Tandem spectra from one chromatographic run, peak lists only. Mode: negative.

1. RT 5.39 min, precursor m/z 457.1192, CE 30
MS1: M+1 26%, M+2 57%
'116.9287','999'|'152.9958','758'|'228.2064','691'|'226.9499','604'|'58.9992','559'|'167.0568','504'|'309.0933','480'|'177.8264','437'
'70.9230','427'

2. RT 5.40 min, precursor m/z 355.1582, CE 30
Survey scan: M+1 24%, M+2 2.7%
'355.1573','999'|'116.9285','655'|'311.1684','225'|'100.9336','178'|'84.9387','142'|'174.8641','90'|'293.1579','84'|'99.9257','65'
'337.1477','41'|'80.9653','15'|'218.8543','11'|'269.2124','9'|'283.1736','9'|'175.8642','8'

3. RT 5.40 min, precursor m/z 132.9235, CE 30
'115.9208','999'|'132.9234','341'|'100.9336','254'|'116.9206','25'

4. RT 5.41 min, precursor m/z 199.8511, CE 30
'162.8392','999'|'164.8362','933'|'199.8510','791'|'99.9259','57'|'156.1032','14'

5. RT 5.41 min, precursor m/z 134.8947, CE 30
'134.8947','999'|'117.9187','7'

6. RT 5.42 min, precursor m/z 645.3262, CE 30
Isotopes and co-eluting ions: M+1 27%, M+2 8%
'645.3258','999'|'171.0064','852'|'152.9959','337'|'553.2782','281'|'78.9590','166'|'378.2680','95'|'96.9696','29'|'379.2712','26'
'554.2835','19'|'389.0873','15'|'571.2899','15'|'315.0503','9'

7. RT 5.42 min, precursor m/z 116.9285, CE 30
'116.9285','999'|'99.9258','23'|'73.0296','6'

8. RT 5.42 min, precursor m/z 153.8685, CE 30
'153.8686','999'|'112.0393','7'|'56.9907','6'

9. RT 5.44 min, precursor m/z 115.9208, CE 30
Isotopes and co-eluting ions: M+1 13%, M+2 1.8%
'115.9207','999'|'99.9258','50'

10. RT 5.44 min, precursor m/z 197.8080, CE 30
'197.8080','999'|'162.8391','757'|'160.8422','270'

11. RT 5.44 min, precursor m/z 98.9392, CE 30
'98.9391','999'|'55.0187','20'|'71.0137','14'

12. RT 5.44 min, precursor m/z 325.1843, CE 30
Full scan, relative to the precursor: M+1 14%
'325.1840','999'|'155.1075','36'|'116.9280','16'|'109.0997','12'|'307.1907','11'|'183.1007','10'|'184.0175','9'

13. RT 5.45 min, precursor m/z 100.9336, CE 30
'100.9336','999'|'99.9258','12'

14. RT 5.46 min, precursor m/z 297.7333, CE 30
'134.8947','999'|'136.8917','390'|'197.8565','50'|'297.7354','37'|'278.8090','34'|'199.8509','27'|'223.9199','26'|'112.0455','22'
'136.1541','20'

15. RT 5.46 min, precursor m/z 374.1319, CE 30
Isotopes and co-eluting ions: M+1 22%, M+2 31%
'374.1318','999'|'338.1554','758'|'103.9125','371'|'119.9077','219'|'135.9021','169'|'118.9000','160'|'99.9260','120'|'306.7497','71'
'338.2035','60'|'116.9279','49'|'125.1401','40'|'357.8976','39'

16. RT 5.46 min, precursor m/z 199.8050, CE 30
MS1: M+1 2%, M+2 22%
'199.8051','999'|'162.8392','536'|'164.8362','470'|'99.9259','32'|'156.1033','5'

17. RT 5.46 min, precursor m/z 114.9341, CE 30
'114.9341','999'|'99.9259','22'|'97.9314','22'

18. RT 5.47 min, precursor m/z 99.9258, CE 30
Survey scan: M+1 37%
'99.9258','999'|'83.9314','17'|'40.9508','7'

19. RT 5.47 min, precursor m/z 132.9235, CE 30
'115.9207','999'|'132.9233','369'|'100.9336','238'|'116.9203','22'

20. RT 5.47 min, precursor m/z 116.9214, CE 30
'99.9257','999'

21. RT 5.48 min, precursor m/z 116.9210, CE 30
'99.9258','999'

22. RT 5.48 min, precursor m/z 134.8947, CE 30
'134.8946','999'|'117.9179','6'

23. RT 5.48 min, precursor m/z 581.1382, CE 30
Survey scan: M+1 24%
'283.2641','999'|'87.0452','210'|'355.0752','113'|'152.9960','97'|'282.2512','73'|'281.2477','58'|'144.0793','52'|'241.0474','47'
'229.9001','46'|'384.7101','44'

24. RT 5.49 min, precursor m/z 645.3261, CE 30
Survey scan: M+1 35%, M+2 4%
'645.3258','999'|'171.0064','889'|'152.9958','358'|'553.2781','308'|'78.9590','188'|'378.2676','105'|'379.2727','33'|'96.9696','25'
'571.2885','16'|'554.2845','14'|'389.0828','12'|'315.0506','12'|'223.0019','9'

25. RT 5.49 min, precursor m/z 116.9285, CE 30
'116.9285','999'|'99.9258','22'

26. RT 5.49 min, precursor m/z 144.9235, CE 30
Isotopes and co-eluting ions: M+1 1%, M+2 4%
'100.9336','999'|'101.9337','20'|'116.9282','11'

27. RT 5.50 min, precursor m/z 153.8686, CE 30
'153.8686','999'|'82.0300','6'

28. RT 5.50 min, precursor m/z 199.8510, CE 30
'162.8392','999'|'164.8362','893'|'199.8510','472'|'99.9257','50'|'156.1025','10'

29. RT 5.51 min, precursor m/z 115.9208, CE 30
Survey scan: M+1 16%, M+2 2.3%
'115.9207','999'|'99.9257','50'

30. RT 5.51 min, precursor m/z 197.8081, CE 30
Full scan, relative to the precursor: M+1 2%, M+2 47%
'197.8080','999'|'162.8392','740'|'160.8422','285'

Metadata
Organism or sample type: Lacticaseibacillus casei
Mass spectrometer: Thermo Orbitrap Exploris 120
Time: 2 hours
Dose: 1.5 mM
Medium: MRS
Method: negative ion mode, reversed phase
Material: bacterial cells
Genotype: wild type
Treatment: hydrogen peroxide oxidative stress
Data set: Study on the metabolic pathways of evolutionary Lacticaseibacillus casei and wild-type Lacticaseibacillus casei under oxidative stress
